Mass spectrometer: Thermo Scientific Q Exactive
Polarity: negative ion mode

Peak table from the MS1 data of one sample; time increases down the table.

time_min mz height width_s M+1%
9.90 74.024 1.1e5 7 -
9.90 205.049 1.1e5 24 -
9.91 328.962 1.3e5 7 -
9.92 235.953 1.4e5 38 -
9.93 115.040 3.5e5 7 -
9.93 101.061 3.2e5 5 -
9.93 96.045 1.4e5 6 -
9.94 418.000 1.7e5 9 -
9.95 124.050 4.0e5 4 -
9.96 128.035 2.8e5 1 -
9.96 521.032 2.1e5 16 -
9.96 272.999 1.4e5 25 -
9.96 543.014 1.0e5 10 -
9.97 286.978 1.3e5 44 -
9.99 124.052 4.9e5 2 -
9.99 101.061 3.5e5 3 -
9.99 105.989 3.0e5 2 -
9.99 140.035 3.9e5 17 -
9.99 96.045 2.1e5 4 -
9.99 646.047 1.0e5 7 -
10.00 184.025 2.1e5 16 12
10.00 73.029 4.7e5 7 6
10.01 124.051 7.7e5 5 -
10.02 105.989 3.0e5 2 -
10.03 123.962 8.1e5 5 -
10.03 101.024 2.3e5 15 -
10.03 624.065 1.1e5 11 -
10.03 115.040 3.7e5 6 -
10.04 251.017 1.9e5 19 -
10.04 152.035 1.1e5 209 -
10.06 499.050 2.8e5 13 -
10.06 101.061 3.4e5 7 -
10.07 81.953 1.1e5 26 -
10.08 123.964 8.0e5 14 -
10.08 125.007 4.8e5 32 -
10.08 128.035 2.9e5 29 -
10.09 187.003 2.0e5 45 -
10.09 116.071 1.9e5 140 -
10.09 106.041 1.0e5 3 -
10.11 106.981 1.6e5 35 -
10.11 73.029 4.7e5 9 -
10.11 150.023 1.5e5 23 -
10.12 129.056 3.0e5 315 -
10.12 125.004 2.2e5 30 -
10.13 356.171 1.4e5 47 24
10.13 131.043 1.1e5 6 -
10.15 277.083 1.8e5 21 -
10.15 124.052 8.0e5 6 -
10.15 171.102 1.5e5 52 -
10.18 73.029 4.8e5 114 -
10.18 115.040 4.0e5 15 -
10.18 247.166 2.5e5 15 -
10.18 128.071 1.8e5 55 -
10.18 131.139 1.2e5 4 -
10.19 101.061 3.4e5 5 -
10.26 115.076 3.0e5 83 -
10.28 101.061 3.1e5 5 -
10.31 123.964 2.5e5 3 -
10.32 101.061 3.2e5 74 -
10.32 112.985 1.4e5 136 -
10.33 142.998 1.0e5 2 -
10.33 283.078 2.9e5 30 -
10.34 123.962 5.3e5 5 -
10.38 179.989 1.0e5 7 -
10.39 130.135 7.2e5 2 -
10.42 150.039 3.0e5 66 -
10.43 123.961 1.3e5 3 -
10.46 230.046 1.3e5 45 -
10.49 123.964 4.4e5 8 -
10.49 179.990 1.1e5 3 -
10.54 124.984 1.4e5 10 -
10.54 130.039 3.2e5 1 -
10.56 130.040 3.0e5 2 -
10.56 106.041 1.1e5 2 -
10.56 87.020 1.7e5 34 -
10.57 130.135 3.0e5 3 -
10.59 124.051 3.9e5 2 -
10.59 180.144 1.1e5 4 -
10.61 123.963 3.6e5 5 -
10.63 124.051 3.7e5 4 -
10.67 124.052 2.3e5 3 -
10.68 123.964 3.0e5 6 -
10.72 124.050 2.0e5 3 -
10.78 241.086 1.4e5 50 -
10.78 278.160 1.2e5 5 16
10.79 123.964 2.8e5 5 -
10.81 130.040 1.1e5 6 -
10.81 152.048 1.3e5 45 -
10.83 102.056 1.4e5 52 -
10.83 297.145 1.3e5 26 21
10.87 124.051 2.8e5 8 -
10.91 116.112 2.2e5 5 -
10.94 160.842 2.6e5 1 -
10.94 116.031 2.3e5 6 -
10.94 162.839 2.1e5 1 -
10.94 537.664 1.1e5 18 -
10.97 123.964 2.2e5 2 -
10.97 116.032 2.4e5 2 -
10.97 140.964 1.1e5 3 -
11.03 116.111 2.8e5 4 -
11.03 209.949 1.9e5 21 -
11.04 179.990 1.4e5 4 -
11.06 116.031 2.4e5 2 -
11.06 141.070 1.2e5 2 -
11.07 124.052 2.2e5 2 -
11.07 141.071 1.1e5 2 -
11.08 116.032 2.8e5 1 -
11.08 123.963 2.3e5 2 -
11.08 140.964 1.3e5 2 -
11.10 262.069 2.7e5 42 -
11.10 124.051 2.4e5 2 -
11.10 119.947 1.6e5 36 -
11.10 141.070 1.3e5 2 -
11.10 327.063 1.7e5 42 -
11.11 116.112 2.8e5 2 6
11.13 141.070 1.2e5 2 -
11.14 93.034 1.3e5 85 -
11.15 163.040 1.8e5 70 -
11.15 116.031 3.1e5 4 9
11.15 123.962 2.3e5 5 -
11.15 525.664 2.2e5 20 53
11.15 179.988 1.5e5 4 10
11.15 140.963 1.3e5 5 -
11.15 124.053 1.2e5 2 -
11.17 238.025 1.1e5 42 -
11.19 116.111 3.1e5 5 -
11.19 124.051 2.3e5 3 -
11.19 180.143 1.5e5 3 -
11.19 141.070 1.3e5 5 -
11.20 119.050 1.3e5 66 -
11.24 116.032 3.4e5 3 -
11.24 123.963 2.3e5 3 -
11.24 179.990 1.5e5 7 -
11.24 140.963 1.4e5 3 -
11.25 180.144 1.4e5 10 -
11.28 235.953 2.1e5 21 -
11.28 183.004 1.5e5 64 -
11.28 513.664 1.1e5 18 -
11.28 222.015 1.3e5 29 -
11.29 501.664 1.4e5 16 18
11.29 166.014 1.0e5 47 -
11.30 225.015 3.8e5 12 11
11.30 524.656 2.2e5 16 47
11.30 208.934 1.1e5 10 -
11.31 179.987 1.2e5 8 -
11.31 172.958 1.4e5 13 -
11.33 116.112 3.7e5 3 -
11.35 116.111 3.6e5 2 -
11.35 124.984 2.3e5 10 -
11.35 341.076 1.6e5 5 -
11.35 430.114 1.2e5 5 -
11.35 368.095 1.2e5 4 -
11.36 123.963 2.7e5 2 -
11.36 403.095 1.1e5 5 -
11.41 210.999 1.9e5 56 -
11.46 141.070 1.6e5 16 -
11.46 418.000 1.3e5 35 -
11.46 156.990 7.4e5 74 -
11.48 124.050 2.5e5 4 -
11.48 116.112 4.4e5 8 -
11.48 160.842 1.8e5 1 -
11.48 162.839 1.6e5 1 -
11.49 116.030 2.7e5 4 -
11.52 116.032 4.8e5 3 -
11.52 127.001 1.4e5 35 -
11.55 116.031 4.6e5 3 -
11.56 223.138 2.5e5 6 8
11.57 116.113 4.0e5 2 -
11.57 123.964 3.9e5 2 -
11.57 142.020 5.6e5 65 -
11.57 290.102 2.2e5 6 9
11.58 258.083 2.3e5 21 -
11.58 223.020 1.4e5 38 -
11.58 283.028 1.4e5 21 -
11.58 143.021 1.1e5 53 -
11.58 263.068 1.0e5 11 -
11.58 217.003 8.2e5 22 8
11.58 116.111 5.4e5 2 -
11.58 352.121 3.8e5 6 12
11.58 141.069 1.6e5 4 -
11.59 123.962 4.3e5 2 -
11.59 140.962 1.6e5 2 -
11.61 198.074 6.4e5 28 8
11.61 116.112 6.2e5 2 -
11.61 116.032 5.5e5 2 6
11.61 140.964 1.6e5 2 -
11.61 199.055 1.2e5 13 -
11.61 101.024 2.7e5 108 -
11.61 94.972 1.1e5 40 -
11.63 115.040 4.6e5 101 8
11.63 145.025 1.6e5 6 -
11.63 88.004 1.5e5 22 -
11.63 384.088 1.3e5 3 -
11.63 123.962 8.1e5 3 -
11.63 314.119 5.0e5 3 8
11.63 115.003 1.2e5 5 -
11.64 116.031 6.7e5 3 7
11.64 423.174 7.6e5 7 10
11.64 196.061 5.4e5 9 11
11.64 116.035 3.2e5 3 15
